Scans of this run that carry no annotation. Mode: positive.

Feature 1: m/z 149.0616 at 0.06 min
99.019=3
105.030=100
106.037=10
128.022=3
149.060=33

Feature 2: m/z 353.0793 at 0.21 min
106.948=6
122.924=28
124.915=6
182.948=6
185.027=6
216.954=8
218.984=12
222.045=13
234.961=39
236.909=16
237.073=10
237.920=12
238.909=10
256.940=13
257.980=8
269.008=8
282.997=7
288.922=9
289.071=10
291.990=7
293.014=11
305.014=7
323.125=8
334.015=9
348.940=9
350.935=14
351.175=7
353.078=100

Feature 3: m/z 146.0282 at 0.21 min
84.075=40
86.986=17
88.033=16
112.109=42
122.019=15
127.022=20
129.137=100
130.049=55
130.084=49
130.139=36
135.007=15

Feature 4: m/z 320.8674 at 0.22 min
102.050=4
106.947=3
112.893=8
122.922=100
123.924=5
124.922=15
159.099=4
165.962=4
167.968=6
175.114=4
214.916=4
236.905=40
237.902=6
238.895=9
245.944=6
245.973=5
250.113=4
253.005=4
254.067=4
260.144=3
275.167=4
281.064=4
290.937=3
293.974=4
304.128=4
312.051=3
319.106=4
319.164=25

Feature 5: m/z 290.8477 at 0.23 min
112.894=7
116.065=4
122.921=100
123.922=7
124.918=10
154.082=4
168.953=5
169.037=4
179.016=4
189.006=7
197.212=6
202.049=4
206.881=27
207.890=5
208.883=9
212.084=5
212.985=5
219.078=4
219.137=4
224.969=4
227.078=5
249.053=10
250.070=4
254.021=5
273.154=6
273.186=5
289.116=6
289.156=5

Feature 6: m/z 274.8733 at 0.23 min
96.074=7
96.919=8
100.040=6
122.923=100
123.080=6
124.927=6
130.051=5
132.079=8
133.062=5
154.063=7
155.076=5
159.073=6
169.066=9
178.921=6
186.091=5
188.103=5
190.911=17
203.143=5
206.883=8
214.928=7
215.080=7
216.142=5
229.053=5
240.083=6
255.074=9
273.117=5
273.147=13
273.206=8

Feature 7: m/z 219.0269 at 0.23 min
113.003=6
128.042=4
129.053=6
130.004=8
130.083=22
130.996=13
147.030=6
152.994=15
155.012=9
159.064=7
160.031=5
166.980=5
173.032=5
177.023=9
179.012=8
182.961=4
183.059=7
190.004=7
195.018=9
195.058=9
197.011=8
201.082=5
201.161=4
207.063=9
208.056=9
219.027=100

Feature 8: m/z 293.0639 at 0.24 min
112.086=3
112.894=10
138.053=3
146.117=4
147.112=4
148.120=2
156.076=5
161.995=4
169.101=3
183.067=3
184.099=3
186.074=3
196.076=2
203.049=7
212.107=2
224.141=2
249.117=2
255.134=3
256.117=2
257.135=2
273.144=4
274.125=5
276.108=3
276.144=2
291.111=3
291.152=5
291.192=5
293.064=100

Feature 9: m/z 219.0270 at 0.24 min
85.037=3
97.025=3
101.071=3
110.058=100
111.061=3
120.060=5
130.087=6
131.025=4
148.057=7
156.081=3
156.107=4
158.081=6
166.044=4
172.099=8
172.134=4
174.114=3
177.001=8
179.029=4
184.061=3
186.036=4
195.102=4
196.132=8
197.063=3
199.109=6
200.130=9
201.089=4
202.109=14
219.028=33

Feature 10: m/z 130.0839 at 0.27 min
84.038=6
84.077=26
101.058=1
106.066=1
128.019=1
130.084=100

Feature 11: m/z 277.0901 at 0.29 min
114.061=4
115.046=3
120.056=6
121.078=6
122.070=3
130.048=8
130.084=7
142.081=6
172.085=4
195.133=5
196.067=3
203.054=6
212.105=3
221.156=6
222.018=5
228.104=6
230.978=5
232.135=3
236.045=4
240.113=5
242.078=3
258.101=5
259.113=5
259.148=4
260.079=5
260.159=3
261.947=4
277.087=100

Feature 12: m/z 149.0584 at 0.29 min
84.040=19
85.043=2
88.035=16
88.072=3
102.054=10
104.050=5
105.030=12
113.013=2
114.074=2
118.024=2
130.047=29
131.031=3
131.051=8
133.026=4
137.023=2
149.059=100

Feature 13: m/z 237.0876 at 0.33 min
84.040=4
85.035=22
87.050=5
88.036=4
108.042=4
115.046=32
116.053=6
122.058=17
123.062=4
129.050=9
131.089=5
139.028=5
143.044=100
148.111=5
154.082=4
158.080=4
163.069=4
179.006=4
192.138=5
205.040=4
209.064=4
209.093=31
215.038=5
218.101=10
220.989=4
231.090=5
235.129=4
237.087=55

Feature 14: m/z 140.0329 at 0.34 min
122.019=24
137.046=2
140.032=100

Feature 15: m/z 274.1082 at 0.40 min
95.049=1
106.044=1
126.054=3
127.063=1
128.065=1
129.104=1
130.050=1
130.081=2
132.105=1
135.055=1
141.057=1
149.057=3
153.066=1
156.088=1
168.061=1
172.057=1
177.003=1
177.056=2
186.078=1
200.071=7
211.135=1
214.027=1
215.095=20
216.098=2
227.102=2
228.050=1
231.955=1
274.108=100

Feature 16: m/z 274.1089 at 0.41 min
84.079=1
85.019=1
111.043=1
129.050=2
130.049=1
130.087=1
158.089=1
159.122=1
162.039=1
171.071=1
175.113=1
177.058=1
178.050=1
183.074=1
184.067=1
187.030=1
200.068=2
207.085=1
215.094=24
216.094=4
217.102=1
220.098=1
228.126=1
241.030=1
251.019=1
260.141=1
272.194=1
274.108=100

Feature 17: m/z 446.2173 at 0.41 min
86.091=14
129.049=3
132.100=100
133.100=16
149.059=7
184.060=4
188.034=4
247.092=4
257.078=3
269.085=4
276.050=4
276.115=3
281.113=3
289.041=4
310.121=4
311.130=3
329.662=5
340.163=3
356.111=4
368.127=4
397.157=4
399.049=4
425.083=4
427.143=5
443.697=4
444.165=4
444.216=6
446.222=8

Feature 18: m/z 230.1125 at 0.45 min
87.053=4
105.027=6
123.041=4
128.949=3
149.104=6
151.043=4
155.081=3
159.077=4
163.049=4
171.031=4
178.997=3
183.109=4
184.109=6
186.102=5
193.100=6
194.082=6
195.104=5
197.098=4
201.013=4
202.077=5
207.092=4
209.076=8
211.065=5
211.103=8
214.069=4
218.059=4
222.022=4
230.112=100

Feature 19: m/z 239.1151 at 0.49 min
118.966=26
121.062=18
134.100=23
138.086=18
141.064=31
150.073=19
150.090=32
155.014=23
155.081=28
161.043=24
162.111=37
163.068=56
175.123=67
176.126=21
179.059=67
179.086=25
184.129=26
186.082=21
189.075=24
192.115=37
193.095=29
196.120=46
197.899=36
205.038=25
213.121=22
222.111=48
223.112=48
224.090=100

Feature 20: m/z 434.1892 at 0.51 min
110.059=2
169.098=7
171.076=2
183.112=1
190.100=3
196.098=2
200.006=2
201.068=7
202.025=2
205.098=2
207.075=2
240.173=2
244.181=3
272.153=2
289.167=4
304.124=2
317.134=2
321.104=2
323.151=3
327.118=2
334.228=2
348.118=2
369.166=2
374.172=3
392.178=4
416.153=2
417.178=2
434.190=100

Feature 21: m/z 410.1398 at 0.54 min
85.026=4
88.108=4
128.075=5
140.065=4
155.001=4
171.000=4
181.965=4
183.047=6
204.070=100
205.045=4
211.061=5
229.044=4
244.941=4
250.082=4
258.085=5
263.913=6
267.063=4
271.064=4
289.156=4
292.075=3
299.085=5
322.150=5
332.133=3
359.262=4
366.109=4
399.935=5
408.120=5
410.141=27

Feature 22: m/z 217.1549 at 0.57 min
97.019=5
105.027=11
116.069=4
117.061=4
118.086=10
139.074=6
152.097=3
154.088=5
161.073=5
163.063=3
164.095=6
165.095=3
170.064=5
170.118=4
171.147=8
171.989=4
172.109=3
181.053=5
183.059=4
187.103=3
191.132=4
193.002=3
198.078=4
204.053=6
207.062=3
217.153=100

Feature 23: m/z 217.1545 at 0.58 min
83.044=6
86.049=7
86.091=7
105.028=5
113.024=5
116.979=5
118.084=10
129.912=6
137.058=4
140.072=6
141.056=7
155.043=5
165.046=5
171.101=5
176.069=5
178.999=5
183.115=8
189.034=7
190.960=5
191.044=4
194.087=5
195.053=7
197.008=12
199.085=5
204.052=6
207.086=6
209.086=5
217.152=100

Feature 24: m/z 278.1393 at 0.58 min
83.044=5
95.047=9
101.064=6
127.075=7
130.097=6
139.041=5
144.060=5
147.055=5
166.093=5
181.048=6
184.233=6
186.021=5
187.025=5
198.055=5
211.953=7
214.032=5
223.121=4
225.184=4
232.038=7
232.085=11
233.096=12
249.086=5
258.072=5
259.084=5
260.089=8
261.102=5
276.159=5
278.138=100

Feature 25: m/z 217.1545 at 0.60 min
105.029=7
118.082=9
128.067=4
151.037=5
172.100=4
181.046=8
183.991=5
184.127=8
195.124=6
198.072=4
198.995=7
201.115=4
201.770=5
203.091=9
217.152=100

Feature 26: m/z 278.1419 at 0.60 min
81.027=5
133.034=12
159.081=8
159.107=5
162.042=5
174.068=7
177.113=10
197.013=5
197.098=5
198.130=6
202.081=11
204.089=10
205.117=7
212.054=10
213.107=6
215.068=7
223.133=7
232.081=9
234.110=6
235.101=6
240.939=6
241.068=5
244.164=6
259.114=6
260.078=18
269.038=5
276.148=10
278.139=100

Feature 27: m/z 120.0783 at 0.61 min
96.996=6
120.079=100

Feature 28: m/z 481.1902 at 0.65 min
105.032=4
120.082=10
151.064=4
156.073=8
166.085=41
167.056=6
167.086=12
185.084=4
258.177=4
261.102=8
271.101=5
285.128=4
289.076=5
320.146=8
325.139=4
334.127=5
337.106=8
352.104=5
361.151=4
372.121=5
398.162=5
422.237=4
435.090=5
445.937=4
467.310=4
478.219=13
479.182=8
481.192=100

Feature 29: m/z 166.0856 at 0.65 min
120.078=100
121.082=4
131.046=3
149.060=4
166.084=55

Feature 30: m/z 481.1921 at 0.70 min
127.049=3
187.097=3
189.243=2
208.023=2
243.123=4
258.082=3
272.102=3
273.057=2
283.067=6
298.027=4
308.155=3
337.089=2
346.012=2
349.091=3
360.010=2
366.235=2
377.115=3
377.156=2
379.954=3
380.274=2
381.128=3
400.072=4
421.173=4
429.971=2
467.171=2
478.174=3
479.154=2
481.189=100

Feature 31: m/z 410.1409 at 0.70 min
84.077=5
118.081=5
129.064=10
133.046=7
168.052=6
204.036=5
204.069=100
205.078=9
211.058=5
211.090=8
230.116=15
258.131=7
261.130=7
271.111=5
276.137=5
296.081=5
297.043=7
320.170=5
330.107=5
339.228=6
349.037=8
364.148=8
365.442=7
393.139=6
396.100=8
408.196=6
408.238=10
410.145=46

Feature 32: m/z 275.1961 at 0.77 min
82.033=9
122.053=8
130.081=10
134.089=7
159.073=5
167.103=7
178.022=6
181.086=7
183.061=12
187.140=13
190.062=7
191.058=6
191.102=5
200.105=9
201.052=7
202.128=5
208.115=5
210.083=9
216.091=11
219.116=6
228.969=7
229.159=11
229.979=7
241.145=6
250.108=9
251.022=5
257.196=12
275.198=100

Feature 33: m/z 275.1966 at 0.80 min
84.076=5
86.094=5
87.025=6
124.033=5
130.083=7
142.121=8
153.015=5
157.134=11
169.132=6
180.117=5
187.143=12
203.114=5
205.161=8
209.945=6
211.105=5
215.104=6
228.162=5
231.213=10
232.002=5
233.174=5
239.173=5
243.253=7
255.088=6
256.154=5
257.187=7
258.140=6
270.936=5
275.198=100

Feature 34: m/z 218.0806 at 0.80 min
105.030=8
112.026=8
114.049=6
154.059=6
161.019=4
169.044=4
172.084=5
181.124=4
189.059=7
194.943=4
195.053=6
196.061=5
201.078=5
203.114=6
215.023=4
216.023=5
218.084=100

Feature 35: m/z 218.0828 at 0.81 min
93.067=5
105.028=7
129.056=7
129.975=7
131.081=5
172.948=6
174.028=7
174.098=6
176.108=5
200.088=11
204.045=11
207.235=8
208.044=6
215.030=6
218.084=100

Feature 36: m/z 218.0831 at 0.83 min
99.042=6
105.038=5
112.035=4
134.958=6
146.004=5
151.053=5
164.090=7
170.135=6
172.122=6
174.113=6
178.082=9
178.995=5
179.010=4
191.056=4
195.049=7
197.114=6
204.051=6
206.109=6
207.041=5
209.073=5
209.103=7
213.089=8
213.955=5
218.080=100

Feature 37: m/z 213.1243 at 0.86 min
125.983=6
139.099=6
157.082=11
159.121=8
166.087=16
167.129=9
169.062=5
170.076=9
171.069=6
177.103=22
178.104=11
179.031=9
181.009=6
185.116=9
190.121=13
194.079=13
195.115=21
196.030=14
213.122=100

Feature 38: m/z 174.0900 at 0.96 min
86.985=6
87.042=6
126.989=8
134.948=9
150.011=5
151.038=10
151.101=10
154.934=8
163.023=7
166.089=12
169.045=6
174.089=100

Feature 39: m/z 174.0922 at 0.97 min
105.030=7
134.018=7
137.058=5
142.949=7
151.080=8
155.105=7
165.002=7
169.049=8
174.090=100

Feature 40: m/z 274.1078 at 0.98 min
86.093=6
130.064=7
130.083=4
145.048=5
169.029=8
181.085=7
182.117=5
186.127=5
187.969=4
194.115=4
232.158=4
237.055=4
241.010=6
246.138=6
254.245=5
256.895=4
257.101=4
259.080=14
271.186=4
274.108=100

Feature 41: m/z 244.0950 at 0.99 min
97.064=7
105.028=10
116.037=6
116.066=7
117.071=9
132.105=6
147.061=9
153.092=6
160.985=6
164.067=8
199.054=9
199.072=8
201.983=6
215.025=7
223.125=10
225.083=10
228.218=8
228.907=5
244.099=100

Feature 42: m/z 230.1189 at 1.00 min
105.040=6
138.092=14
139.085=6
144.064=6
147.114=10
158.067=7
166.090=9
172.976=8
175.038=6
176.114=10
183.081=6
185.079=8
187.955=6
200.075=7
201.068=7
209.130=17
211.123=9
212.146=6
213.102=10
219.058=10
228.064=9
230.118=100

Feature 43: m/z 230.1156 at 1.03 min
89.055=3
118.070=3
123.083=4
145.014=4
157.961=3
161.096=4
165.053=3
168.079=3
175.138=4
181.039=3
182.061=3
183.111=3
186.119=4
200.071=4
201.008=3
211.070=3
212.110=4
212.963=3
215.090=17
230.118=100

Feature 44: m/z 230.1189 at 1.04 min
87.038=3
105.032=2
107.948=2
110.059=3
130.997=3
136.049=4
141.087=3
146.083=3
149.010=3
150.049=2
153.090=3
153.997=3
157.053=4
167.060=3
168.071=2
172.068=6
172.137=2
183.076=4
198.106=3
200.080=4
201.072=3
205.147=3
207.119=5
211.053=2
213.047=2
215.097=13
221.052=2
230.117=100

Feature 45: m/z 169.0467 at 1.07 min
93.065=5
127.055=9
137.015=8
140.030=6
152.951=6
160.034=10
169.046=100

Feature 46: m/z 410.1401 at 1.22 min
146.062=6
158.057=7
204.067=100
205.070=23
205.122=6
217.057=6
242.091=9
249.085=7
249.839=6
283.237=7
292.137=6
294.081=8
294.140=8
306.819=5
316.095=5
323.061=7
326.077=7
352.045=6
359.239=7
365.171=8
373.136=8
391.042=9
392.161=19
394.154=6
400.929=6
408.230=9

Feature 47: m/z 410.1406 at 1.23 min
175.043=7
184.027=4
192.072=31
204.037=6
204.068=100
205.070=5
206.073=6
230.132=7
247.037=5
265.082=4
266.990=4
268.056=6
269.034=8
313.849=9
321.090=7
335.169=4
342.990=4
349.196=8
359.250=6
360.988=6
366.124=4
367.172=6
394.158=8
407.151=5
408.156=5
410.140=17

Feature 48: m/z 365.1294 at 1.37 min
105.011=100
109.028=94
115.077=68
127.040=97
173.120=81
176.071=71
184.105=58
188.063=90
213.825=52
240.848=52
243.095=65
250.125=84
253.034=58
263.104=65
267.082=90
278.238=71
282.147=74
299.028=90
300.879=68
301.038=68
317.032=68
328.115=61
335.057=81
344.995=58
363.098=90
363.116=90

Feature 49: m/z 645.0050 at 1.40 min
296.958=19
327.069=22
337.102=64
337.139=19
338.106=29
342.162=15
356.815=12
365.119=16
408.054=13
435.095=16
441.987=12
447.224=14
466.191=17
469.044=14
474.101=20
477.040=17
483.989=19
496.284=21
499.110=18
548.372=37
550.144=18
558.089=15
598.037=17
601.237=13
619.243=22
643.259=13
645.008=100

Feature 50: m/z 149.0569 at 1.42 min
97.987=2
105.031=15
106.015=3
128.020=2
132.003=4
149.058=100

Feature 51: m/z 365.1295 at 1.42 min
175.121=55
197.064=100
223.048=41
236.018=43
243.087=43
271.035=59
296.897=64
299.022=45
300.027=48
300.137=86
303.026=39
309.082=77
313.038=41
317.032=36
320.066=55
327.064=43
330.068=45
341.077=41
363.122=43
363.188=64

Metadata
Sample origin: Homo sapiens
MS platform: maXis
Material: feces
Clinical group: healthy
Data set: DrugMetabolism
Keywords: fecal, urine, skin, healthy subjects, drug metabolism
